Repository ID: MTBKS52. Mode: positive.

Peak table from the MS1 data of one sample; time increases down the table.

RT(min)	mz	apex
17.23	518.463	3.2e1
17.23	530.452	3.1e1
17.23	537.898	3.1e1
17.23	504.436	2.9e1
17.23	762.758	2.5e1
17.23	497.478	2.4e1
17.23	786.762	2.0e1
17.24	706.700	6.2e1
17.24	573.498	5.1e1
17.24	487.345	4.1e1
17.24	974.759	3.2e1
17.24	541.548	2.7e1
17.24	528.533	2.6e1
17.24	480.442	2.5e1
17.24	901.762	2.0e1
17.25	661.617	7.1e1
17.25	617.559	7.0e1
17.25	702.852	5.1e1
17.25	558.485	4.8e1
17.25	498.496	4.3e1
17.25	146.976	3.7e1
17.25	758.727	3.5e1
17.25	756.705	3.1e1
17.25	495.456	2.5e1
17.26	737.531	4.8e1
17.26	547.490	4.5e1
17.26	701.648	4.3e1
17.26	730.675	4.1e1
17.26	492.436	3.0e1
17.26	530.821	2.3e1
17.27	686.645	7.1e1
17.27	413.259	5.8e1
17.27	399.314	5.7e1
17.27	696.637	5.0e1
17.27	561.501	4.9e1
17.27	1348.873	4.8e1
17.27	1347.826	3.8e1
17.27	731.478	3.7e1
17.27	1349.842	2.7e1
17.27	401.932	2.4e1
17.28	362.920	7.9e1
17.28	736.515	7.4e1
17.28	659.606	6.6e1
17.28	583.575	6.6e1
17.28	526.522	5.7e1
17.28	753.416	5.2e1
17.28	1083.747	5.1e1
17.28	443.316	4.6e1
17.28	673.876	3.3e1
17.28	702.390	2.9e1
17.28	809.834	2.4e1
17.28	819.512	2.3e1
17.28	605.558	7.2e1
17.28	702.404	5.2e1
17.28	802.769	4.6e1
17.28	605.883	2.9e1
17.28	754.400	2.8e1
17.28	186.139	2.1e1
17.29	524.506	8.0e1
17.29	747.502	5.9e1
17.29	712.652	4.8e1
17.29	549.503	4.8e1
17.29	469.916	4.5e1
17.29	715.655	3.3e1
17.29	516.438	2.8e1
17.29	732.479	2.5e1
17.30	591.538	8.1e1
17.30	744.478	8.1e1
17.30	567.547	7.3e1
17.30	537.492	5.1e1
17.30	795.582	4.9e1
17.30	146.980	3.1e1
17.30	479.413	1.6e1
17.31	595.578	7.5e1
17.31	687.637	4.9e1
17.31	513.512	2.1e1
17.32	422.328	8.2e1
17.32	637.625	7.8e1
17.32	675.633	7.0e1
17.32	680.670	6.3e1
17.32	599.512	3.8e1
17.32	541.533	3.7e1
17.32	735.740	2.3e1
17.32	841.767	2.1e1
17.32	454.429	1.5e1
17.33	534.484	6.1e1
17.34	628.558	7.3e1
17.34	614.542	7.2e1
17.34	565.537	7.1e1
17.34	693.668	5.3e1
17.34	586.512	5.1e1
17.34	573.488	4.1e1
17.34	653.649	3.8e1
17.34	599.623	2.0e1
17.34	498.892	7.2e1
17.34	555.559	3.4e1
17.34	355.274	2.9e1
17.35	581.562	7.8e1
17.35	566.876	7.2e1
17.35	718.689	5.6e1
